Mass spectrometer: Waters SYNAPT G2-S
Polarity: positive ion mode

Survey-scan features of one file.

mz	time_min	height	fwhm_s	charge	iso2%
638.6042	0.67	4.8e2	7	-	-
442.2998	0.67	4.5e2	12	-	-
205.1070	0.69	5.3e2	6	-	-
135.1168	0.69	4.3e2	17	-	-
425.3258	0.69	4.2e2	13	-	-
162.0779	0.69	4.2e2	10	-	-
155.0927	0.69	4.1e2	6	-	-
153.0761	0.69	3.2e2	8	-	-
141.9834	0.71	5.5e2	7	-	-
441.8008	0.71	4.6e2	14	-	-
120.9538	0.71	4.0e2	12	-	-
209.1392	0.71	3.5e2	7	-	-
267.9508	0.71	3.4e2	8	-	-
565.5176	0.72	5.7e2	9	-	-
213.1592	0.72	5.3e2	10	-	-
332.3298	0.72	4.1e2	9	-	-
752.5843	0.74	4.7e2	20	-	-
149.1322	0.74	4.3e2	7	-	-
231.1348	0.76	7.0e2	20	-	-
229.1194	0.76	6.6e2	13	-	-
305.1560	0.76	5.2e2	16	-	-
183.1935	0.76	4.7e2	15	-	-
259.1662	0.76	3.9e2	12	-	-
121.0759	0.78	8.0e2	18	-	-
277.2134	0.78	5.1e2	8	-	-
818.3560	0.78	4.6e2	14	-	-
219.1584	0.78	4.0e2	12	-	-
225.1805	0.78	3.9e2	11	-	-
354.2833	0.78	3.6e2	9	-	-
181.1238	0.79	6.7e2	9	-	-
207.9849	0.79	5.5e2	7	-	-
122.9865	0.79	5.1e2	24	-	-
551.6307	0.79	3.5e2	10	-	-
201.1117	0.83	4.5e2	12	-	-
151.1077	0.85	5.5e2	10	-	-
125.9864	0.85	4.3e2	13	-	-
261.1824	0.85	3.9e2	11	-	-
147.0913	0.85	3.6e2	10	-	-
148.0866	0.86	1.8e3	22	-	-
195.1430	0.86	5.0e2	19	-	-
96.9720	0.86	4.6e2	26	-	-
136.0622	0.86	4.4e2	6	-	-
158.9222	0.86	3.8e2	4	-	-
164.1030	0.86	3.8e2	6	-	-
234.1335	0.86	2.9e2	8	-	-
